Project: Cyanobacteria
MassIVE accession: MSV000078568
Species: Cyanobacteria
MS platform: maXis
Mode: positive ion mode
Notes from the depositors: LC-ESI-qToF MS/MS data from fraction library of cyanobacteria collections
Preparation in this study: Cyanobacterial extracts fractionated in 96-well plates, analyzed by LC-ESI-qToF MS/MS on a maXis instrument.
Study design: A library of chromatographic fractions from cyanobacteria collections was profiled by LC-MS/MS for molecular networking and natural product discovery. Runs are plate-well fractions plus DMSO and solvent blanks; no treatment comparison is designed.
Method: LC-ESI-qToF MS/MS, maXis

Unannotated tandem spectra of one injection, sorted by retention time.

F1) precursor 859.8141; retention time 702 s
{"mz_array": [217.0302,227.0710,271.1101,321.0323,367.0952,423.0897,438.7401,439.7353,441.5279,442.5297,443.5255,448.4632,499.1489,548.5631,557.3502,586.6013,705.8772,747.1382],
 "intensity_array": [0.10,0.61,0.15,0.11,0.10,0.10,0.12,0.11,1.00,0.24,0.09,0.09,0.10,0.11,0.10,0.10,0.09,0.10]}

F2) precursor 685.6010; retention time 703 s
{"mz_array": [140.1357,159.0543,201.0446,227.0679,244.8058,264.2693,301.3622,335.3988,385.3307,431.1459,456.5592,473.1528,479.3439,499.1677,548.5618,570.6626,571.1573,641.7558],
 "intensity_array": [0.40,0.43,0.39,1.00,0.37,0.33,0.37,0.39,0.35,0.40,0.33,0.37,0.33,0.40,0.34,0.44,0.36,0.36]}

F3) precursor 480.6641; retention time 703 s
{"mz_array": [169.0633,253.2788,311.3838,315.3278,346.1259,441.5238,442.5285,443.5345,454.2311,460.4128,462.5041,478.7381,478.8036],
 "intensity_array": [0.12,0.15,0.13,0.13,0.13,1.00,0.36,0.25,0.17,0.14,0.12,0.12,0.13]}

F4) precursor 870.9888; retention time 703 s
{"mz_array": [159.0438,227.0678,228.0853,260.9978,363.1130,431.1377,466.7734,499.1680,499.2166,516.7786,559.1456,567.1888,590.7925,591.5620,594.5624,635.1995,812.1892,867.1241],
 "intensity_array": [0.20,1.00,0.11,0.10,0.16,0.47,0.10,0.15,0.13,0.12,0.12,0.27,0.11,0.17,0.10,0.18,0.13,0.11]}

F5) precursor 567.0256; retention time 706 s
{"mz_array": [159.0457,227.0677,293.1230,295.0899,363.1149,364.1202,431.1383,432.1466,497.5480,499.1525],
 "intensity_array": [0.17,1.00,0.04,0.29,0.72,0.06,0.41,0.06,0.05,0.05]}

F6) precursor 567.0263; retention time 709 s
{"mz_array": [159.0443,227.0679,228.0724,295.0906,351.1739,362.8914,363.1132,364.1214,365.1153,431.1377,432.1398,458.5078,499.1602],
 "intensity_array": [0.17,1.00,0.08,0.19,0.04,0.04,0.89,0.10,0.05,0.76,0.10,0.07,0.05]}

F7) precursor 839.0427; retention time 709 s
{"mz_array": [146.1893,159.0449,227.0672,228.0726,231.0498,295.0887,363.1117,431.1370,433.1506,499.1653,563.5558,567.1840,568.1847,635.2124,703.2305,705.2389,771.2569,788.1375],
 "intensity_array": [0.05,0.18,1.00,0.07,0.06,0.07,0.21,0.14,0.06,0.06,0.06,0.19,0.08,0.18,0.20,0.07,0.06,0.05]}

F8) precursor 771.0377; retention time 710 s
{"mz_array": [159.0456,227.0686,228.0740,297.1437,299.0376,337.1003,363.1097,365.3345,431.1362,499.1598,567.1829,635.2100,636.2102,665.7512,703.2296,724.3173,727.8720,769.4270],
 "intensity_array": [0.33,1.00,0.09,0.08,0.08,0.07,0.16,0.07,0.39,0.28,0.30,0.19,0.09,0.08,0.11,0.08,0.10,0.08]}

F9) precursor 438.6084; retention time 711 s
{"mz_array": [152.9812,159.0459,235.1229,236.8876,291.8482,302.1960,304.0920,313.3334,370.2828,371.3496,406.4301,416.0791],
 "intensity_array": [0.43,0.43,0.41,0.37,0.42,0.38,0.41,0.45,0.39,1.00,0.42,0.36]}

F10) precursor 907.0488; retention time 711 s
{"mz_array": [159.0438,227.0681,228.0658,295.0958,363.1106,431.1338,519.5268,521.5187,567.1842,581.5223,631.5715,635.2040,703.2290,771.2497,773.2643,840.9622,904.0365,905.0381],
 "intensity_array": [0.25,1.00,0.10,0.15,0.24,0.17,0.10,0.17,0.17,0.10,0.29,0.15,0.18,0.31,0.12,0.09,0.25,0.18]}

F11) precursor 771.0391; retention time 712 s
{"mz_array": [159.0464,227.0675,229.0716,235.2476,295.0919,363.1145,367.0937,419.4513,431.1368,432.1315,441.5334,499.1618,500.1649,567.1831,568.1824,635.2063,703.2267,729.8479],
 "intensity_array": [0.21,1.00,0.09,0.06,0.05,0.28,0.04,0.04,0.48,0.05,0.05,0.64,0.07,0.42,0.08,0.25,0.13,0.05]}

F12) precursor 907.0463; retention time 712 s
{"mz_array": [159.0480,227.0674,363.1143,431.1321,460.4684,461.4669,520.5153,521.5284,536.4861,567.1807,588.5581,631.5803,632.5842,635.2077,703.2253,771.2487,904.0427,905.0325],
 "intensity_array": [0.11,1.00,0.10,0.18,0.10,0.10,0.12,0.15,0.09,0.17,0.13,0.17,0.10,0.18,0.26,0.18,0.21,0.18]}

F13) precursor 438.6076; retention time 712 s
{"mz_array": [122.0587,179.1999,301.3198,302.3232,332.8582,369.1870,378.2116,433.2506,436.7010],
 "intensity_array": [0.84,0.72,0.72,0.80,0.80,1.00,0.86,0.78,0.72]}

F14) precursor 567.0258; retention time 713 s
{"mz_array": [74.9061,91.0241,151.0883,159.0454,223.2159,227.0682,295.0926,363.1122,364.1148,431.1393,432.1949,433.1474,448.5208,492.8006,510.8305,520.8398,521.4457,564.1512],
 "intensity_array": [0.08,0.08,0.10,0.45,0.08,1.00,0.36,0.58,0.17,0.41,0.11,0.09,0.08,0.09,0.08,0.16,0.08,0.08]}

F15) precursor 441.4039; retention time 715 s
{"mz_array": [113.0782,209.8616,228.1837,238.8860,263.0891,315.3176,348.9128,354.3295,438.7289,438.7932,439.7359,439.8354],
 "intensity_array": [0.04,0.05,0.05,0.04,0.04,0.14,0.06,0.04,1.00,0.05,0.51,0.05]}

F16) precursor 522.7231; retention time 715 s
{"mz_array": [184.9827,217.0368,219.0358,253.0089,308.7857,308.9852,319.1566,321.1086,389.0535,431.1339,435.1184,441.5217,442.5200,453.3851,479.5221,484.2113,511.9108,519.8102],
 "intensity_array": [1.00,0.73,0.39,0.40,0.38,0.39,0.43,0.46,0.40,0.68,0.42,0.46,0.36,0.38,0.37,0.56,0.42,0.38]}

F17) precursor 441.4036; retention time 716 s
{"mz_array": [148.1875,159.0427,200.1755,227.0674,239.0332,247.9236,248.0490,266.0807,315.3151,346.9587,370.9213,371.3539,409.4683,433.4613,438.7277,438.8163,439.0039,439.7327],
 "intensity_array": [0.05,0.16,0.05,0.07,0.05,0.05,0.05,0.05,0.10,0.05,0.05,0.11,0.06,0.05,1.00,0.05,0.06,0.61]}

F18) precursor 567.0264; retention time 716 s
{"mz_array": [135.1210,158.1252,159.0076,159.0432,227.0660,228.0746,295.0847,363.1099,364.1146,387.7366,431.1337,450.7359,458.5124,479.4950,521.8642,523.8244,524.8413,532.6418],
 "intensity_array": [0.10,0.09,0.09,0.64,1.00,0.15,0.23,0.80,0.15,0.08,0.72,0.09,0.10,0.10,0.09,0.08,0.09,0.11]}

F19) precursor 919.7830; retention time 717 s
{"mz_array": [159.0402,227.0661,431.1331,442.5233,503.4916,537.4972,538.5236,559.8079,583.5043,613.5522,614.5564,625.5438,643.5708,644.5656,645.5733,646.5647,916.0823,918.0452],
 "intensity_array": [0.41,0.39,0.30,0.26,0.37,0.57,0.27,0.25,0.32,0.35,0.30,0.80,0.28,0.28,1.00,0.64,0.28,0.30]}

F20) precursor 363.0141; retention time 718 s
{"mz_array": [159.0452,177.0611,227.0689,360.4207,361.4196],
 "intensity_array": [0.73,0.04,1.00,0.13,0.06]}

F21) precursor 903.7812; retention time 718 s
{"mz_array": [159.0442,227.0677,363.1170,431.1360,499.1580,520.5137,521.5129,567.1741,575.5581,577.5645,581.5820,605.5481,606.5953,623.5773,623.6100,635.2105,771.2511,902.0226],
 "intensity_array": [0.15,1.00,0.15,0.35,0.19,0.18,0.13,0.13,0.12,0.11,0.14,0.15,0.16,0.16,0.19,0.23,0.20,0.14]}

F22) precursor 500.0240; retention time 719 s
{"mz_array": [145.1836,159.0477,184.9875,227.0679,228.0747,295.0912,363.1138,389.0496,497.5850,497.8293],
 "intensity_array": [0.04,0.13,0.05,1.00,0.05,0.04,0.25,0.04,0.05,0.06]}

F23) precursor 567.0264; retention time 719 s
{"mz_array": [159.0437,160.0502,201.7706,227.0686,228.0695,235.2538,295.0919,295.1356,342.7966,363.1132,364.1148,429.1872,431.1351,432.1476,448.8919,499.1511,521.8621,533.5947],
 "intensity_array": [0.39,0.08,0.08,0.72,0.06,0.07,0.23,0.08,0.07,1.00,0.07,0.06,0.51,0.07,0.08,0.07,0.07,0.08]}

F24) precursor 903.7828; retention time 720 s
{"mz_array": [159.0452,227.0679,295.0945,363.1132,431.1306,499.1633,519.5048,520.5191,575.5662,591.5728,593.5803,605.5479,623.5823,635.2037,703.2236,703.2574,771.2496,902.0220],
 "intensity_array": [0.10,1.00,0.09,0.20,0.21,0.13,0.16,0.13,0.12,0.09,0.10,0.12,0.10,0.13,0.09,0.10,0.16,0.23]}

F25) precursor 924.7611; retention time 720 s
{"mz_array": [159.0476,227.0689,537.5002,538.5159,569.5121,570.5291,586.5068,601.5475,613.5594,625.5487,626.5478,628.5606,643.5587,645.5678,646.5726,647.5814,922.0568,922.4904],
 "intensity_array": [0.16,0.86,0.38,0.15,0.19,0.14,0.14,0.13,0.23,0.23,0.16,0.26,0.18,1.00,0.29,0.13,0.16,0.13]}

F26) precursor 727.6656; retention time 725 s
{"mz_array": [149.0931,159.0488,189.1880,227.0682,253.0091,311.3727,363.1146,421.1042,431.1508,530.6824,593.2862,642.7436,674.7309,675.2708,685.7898,686.7923,687.7805,725.8378],
 "intensity_array": [0.10,0.09,0.09,0.20,0.08,0.10,0.09,0.09,0.13,0.11,0.10,0.08,0.10,0.09,1.00,0.82,0.14,0.11]}

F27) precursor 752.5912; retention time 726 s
{"mz_array": [159.0445,227.0697,244.9549,285.9663,299.1229,363.4068,431.1346,584.2048,653.6461,693.7034,705.8577,709.7469,710.7481,711.7510,712.7554,713.8320,749.8936,750.8782],
 "intensity_array": [0.15,0.30,0.08,0.10,0.09,0.08,0.12,0.15,0.13,0.11,0.10,1.00,0.65,0.42,0.18,0.11,0.23,0.08]}

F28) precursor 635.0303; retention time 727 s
{"mz_array": [112.8666,159.0455,160.0539,227.0669,249.3083,295.0825,363.1138,364.1171,431.1367,432.1393,433.1426,499.1621,500.1623,567.1862,569.6667,570.6703,594.8732,632.7798],
 "intensity_array": [0.09,0.56,0.09,1.00,0.08,0.16,0.78,0.09,0.57,0.16,0.16,0.28,0.09,0.16,0.16,0.22,0.08,0.24]}

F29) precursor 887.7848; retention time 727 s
{"mz_array": [227.0667,466.7733,499.4579,503.5301,532.5257,548.5270,549.5416,551.5479,560.5370,590.5545,591.5609,592.5677,593.5673,608.5762,609.5890,610.5861,703.2269,886.0080],
 "intensity_array": [0.30,0.23,0.13,0.16,0.21,0.23,0.23,0.23,0.21,0.15,0.52,0.18,0.16,0.33,1.00,0.14,0.15,0.21]}

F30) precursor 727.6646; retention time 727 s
{"mz_array": [159.0513,217.0807,227.0655,231.0404,284.9910,321.0300,388.4629,557.0802,580.5777,627.1727,661.8309,685.7902,686.7972,687.7902,689.4160,699.3521,725.9025,726.0419],
 "intensity_array": [0.09,0.08,0.34,0.10,0.08,0.08,0.08,0.08,0.07,0.08,0.08,1.00,0.59,0.10,0.09,0.08,0.14,0.08]}

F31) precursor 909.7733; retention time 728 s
{"mz_array": [159.0448,227.0677,228.0704,295.0898,363.1093,431.1311,499.1675,538.5192,567.1767,591.5665,629.5549,631.5789,632.5831,635.2130,703.2314,771.2552,839.2960,906.0431],
 "intensity_array": [0.11,1.00,0.16,0.16,0.15,0.11,0.08,0.09,0.14,0.08,0.08,0.11,0.18,0.15,0.14,0.11,0.11,0.09]}

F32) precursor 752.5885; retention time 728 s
{"mz_array": [119.1444,147.0944,227.0668,228.0766,331.2367,363.1152,431.1375,656.6835,672.8676,695.7327,706.8693,709.2372,709.7477,710.7520,711.7470,712.7531,714.7593,749.8890],
 "intensity_array": [0.06,0.06,0.23,0.08,0.09,0.11,0.14,0.06,0.06,0.06,0.06,0.07,1.00,0.67,0.57,0.29,0.09,0.14]}

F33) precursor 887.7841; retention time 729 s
{"mz_array": [227.0679,463.4373,466.7706,499.1625,548.5268,549.5403,550.5527,559.5276,576.5217,590.1047,591.5710,592.5593,606.5612,608.5828,609.5798,610.5880,611.5896,827.9997],
 "intensity_array": [0.46,0.16,0.31,0.16,0.14,0.16,0.18,0.15,0.18,0.15,1.00,0.17,0.17,0.17,0.91,0.33,0.16,0.16]}

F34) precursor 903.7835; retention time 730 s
{"mz_array": [159.0436,227.0680,363.1158,431.1368,492.5140,520.5157,538.5355,539.5381,565.5381,575.5591,581.5756,605.5450,606.5926,625.5932,635.2067,661.6461,771.2477,839.2733],
 "intensity_array": [0.27,1.00,0.41,0.30,0.17,0.46,0.32,0.24,0.36,0.26,0.25,0.29,0.21,0.19,0.50,0.18,0.29,0.19]}

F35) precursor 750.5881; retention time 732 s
{"mz_array": [227.0680,693.7019,694.7094,709.7486,710.7529,711.7495,712.7509,713.7579],
 "intensity_array": [0.08,0.06,0.04,1.00,0.39,0.42,0.27,0.06]}

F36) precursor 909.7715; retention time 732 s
{"mz_array": [159.0442,227.0684,363.1140,431.1397,432.1481,494.8142,537.5155,538.5037,567.1766,581.5138,587.5665,626.5944,631.5829,632.5889,635.2006,703.2205,771.2606,908.0395],
 "intensity_array": [0.36,1.00,0.27,0.31,0.13,0.21,0.11,0.15,0.25,0.13,0.14,0.15,0.15,0.21,0.20,0.26,0.19,0.10]}

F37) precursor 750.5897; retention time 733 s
{"mz_array": [227.0668,709.7496,710.7535,711.7503,712.7523],
 "intensity_array": [0.05,1.00,0.39,0.53,0.19]}

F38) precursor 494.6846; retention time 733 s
{"mz_array": [159.0451,196.1656,227.0683,229.1140,295.0927,301.8045,319.9716,327.0472,340.8568,359.9203,363.1180,383.0204,427.3579,431.4669,434.7815,452.7107,456.5547,492.8048],
 "intensity_array": [0.46,0.13,1.00,0.12,0.30,0.12,0.15,0.13,0.15,0.12,0.22,0.13,0.12,0.15,0.14,0.13,0.13,0.19]}

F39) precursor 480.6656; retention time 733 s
{"mz_array": [120.1222,135.0728,159.0431,179.1947,329.8036,361.3266,382.8295,421.7300,424.2276,441.5236,442.5297,442.7170,443.5301,465.7721,478.6700],
 "intensity_array": [0.61,0.59,0.44,0.48,0.40,0.52,0.54,0.53,0.53,0.74,1.00,0.49,0.44,0.43,0.49]}

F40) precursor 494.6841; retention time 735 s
{"mz_array": [91.0260,159.0443,172.9473,175.9660,227.0683,263.0052,307.3810,325.3679,363.1195,426.0993,451.2400,452.7241,453.7258,454.0269,463.5232,477.1143,492.7825,492.8059],
 "intensity_array": [0.09,0.12,0.06,0.07,1.00,0.06,0.06,0.06,0.22,0.07,0.06,0.07,0.06,0.18,0.06,0.06,0.09,0.06]}

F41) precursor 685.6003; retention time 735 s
{"mz_array": [142.1886,146.1856,159.0432,227.0659,231.0405,264.2579,301.3307,363.1035,369.3784,499.1538,551.7224,567.1956,569.6542,616.4795,662.3074,682.8247,683.7587,683.8864],
 "intensity_array": [0.37,0.40,0.73,1.00,0.38,0.44,0.42,0.41,0.50,0.46,0.50,0.37,0.39,0.46,0.48,0.53,0.84,0.40]}

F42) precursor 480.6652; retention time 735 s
{"mz_array": [119.9171,146.1928,263.0310,354.8693,374.0265,391.0570,409.1067,422.6788,441.5299,442.5177,452.6536,465.7461,467.0617,467.5437,477.7451],
 "intensity_array": [0.22,0.22,0.30,0.28,0.29,0.22,0.25,0.29,1.00,0.21,0.30,0.23,0.27,0.23,0.28]}

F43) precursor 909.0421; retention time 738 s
{"mz_array": [227.0689,295.0840,363.1145,431.1364,538.5373,539.5300,566.5361,582.5746,625.5943,626.5953,627.6006,771.2504,839.2820,889.0274,905.0399,906.0407,907.0488,907.2965],
 "intensity_array": [0.46,0.26,0.65,0.41,0.31,0.23,0.22,0.20,0.35,0.32,0.27,0.42,0.25,0.23,0.68,1.00,0.42,0.26]}

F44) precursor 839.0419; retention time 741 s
{"mz_array": [159.0455,227.0689,228.0701,295.0912,363.1139,380.1201,431.1366,499.1612,567.1863,568.1789,569.1807,592.6579,635.2100,703.2343,704.2269,705.2366,707.2524,771.2502],
 "intensity_array": [0.08,1.00,0.07,0.15,0.20,0.05,0.19,0.16,0.34,0.07,0.07,0.05,0.15,0.33,0.06,0.06,0.06,0.12]}

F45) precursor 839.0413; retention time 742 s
{"mz_array": [159.0448,227.0673,228.0708,243.0553,278.8177,295.0945,363.1130,363.1799,364.1132,423.3878,431.1390,499.1610,567.1799,635.2092,686.5138,703.2227,771.2579,798.7244],
 "intensity_array": [0.17,1.00,0.13,0.05,0.05,0.08,0.30,0.07,0.12,0.07,0.26,0.13,0.33,0.31,0.05,0.35,0.12,0.07]}

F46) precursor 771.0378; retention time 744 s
{"mz_array": [159.0451,161.2092,226.8121,227.0684,346.3452,361.1357,363.1175,417.2285,427.3303,431.1404,432.1436,473.3240,474.3211,499.1615,567.1819,635.2073,703.2285,727.8550],
 "intensity_array": [0.23,0.08,0.08,1.00,0.08,0.11,0.26,0.09,0.08,0.63,0.10,0.15,0.08,0.38,0.34,0.22,0.08,0.08]}

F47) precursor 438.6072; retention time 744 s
{"mz_array": [126.0503,136.8374,159.0536,205.0706,235.1140,235.2483,300.8343,301.3259,301.3698,304.3459,315.3244,323.0389,370.0687,371.3626,372.3625,375.1606,378.4144,385.6716],
 "intensity_array": [0.71,0.76,0.73,0.71,0.71,0.80,0.74,0.94,0.76,0.69,0.82,0.69,0.71,0.84,0.73,0.86,1.00,1.00]}

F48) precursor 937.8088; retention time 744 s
{"mz_array": [159.0457,174.1780,227.0679,295.0892,363.1148,431.1369,499.1527,522.8640,537.5034,610.5740,613.5634,627.5439,635.1974,659.6321,660.6270,663.6959,805.2138,936.2302],
 "intensity_array": [0.20,0.11,1.00,0.13,0.25,0.32,0.14,0.21,0.30,0.13,0.31,0.11,0.21,0.31,0.12,0.11,0.12,0.13]}

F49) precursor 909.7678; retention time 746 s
{"mz_array": [159.0463,227.0675,295.0909,363.1123,431.1386,494.8297,538.5293,540.5371,566.5391,567.5532,626.5908,627.5966,635.2135,703.2247,771.2493,906.0437,907.0460,908.0537],
 "intensity_array": [0.25,1.00,0.19,0.29,0.27,0.18,0.15,0.18,0.23,0.17,0.25,0.21,0.26,0.17,0.34,0.41,0.52,0.27]}

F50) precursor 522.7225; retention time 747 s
{"mz_array": [73.9869,115.0625,185.9312,201.0099,227.0092,252.9429,269.3285,317.9805,320.9397,321.1903,378.3279,388.9452,389.6708,430.7403,431.0337,456.9650,457.9357,520.7109],
 "intensity_array": [0.50,0.47,0.46,0.79,1.00,0.54,0.47,0.49,0.92,0.64,0.59,0.56,0.50,0.69,0.53,0.47,0.67,0.68]}

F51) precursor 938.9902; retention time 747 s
{"mz_array": [227.0094,228.0140,295.0178,327.9647,355.1984,363.0179,431.0262,499.0345,537.3539,550.4830,567.0374,613.4085,635.0438,659.4565,663.5266,757.0809,771.0659,907.0395],
 "intensity_array": [1.00,0.18,0.18,0.12,0.14,0.25,0.19,0.13,0.14,0.11,0.12,0.14,0.19,0.19,0.13,0.12,0.13,0.16]}

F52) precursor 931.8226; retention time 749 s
{"mz_array": [226.9494,320.8690,362.9324,441.2889,442.3098,503.2447,521.2507,566.2841,593.2752,597.2891,608.2675,625.2028,771.8837,774.7872,796.8005,829.7388,927.5680,928.5481],
 "intensity_array": [1.00,0.10,0.18,0.21,0.15,0.10,0.15,0.10,0.19,0.12,0.13,0.10,0.11,0.10,0.12,0.10,0.10,0.13]}

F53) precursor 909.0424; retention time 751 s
{"mz_array": [226.9480,362.9268,430.9123,494.5583,498.9026,566.2485,625.2634,626.2690,627.2709,702.8593,770.8550,838.8313,886.5583,887.5519,904.5637,904.7062,905.5706,906.5752],
 "intensity_array": [0.43,0.38,0.35,0.19,0.14,0.11,0.23,0.30,0.19,0.16,0.34,0.13,0.27,0.15,0.72,0.10,1.00,0.44]}
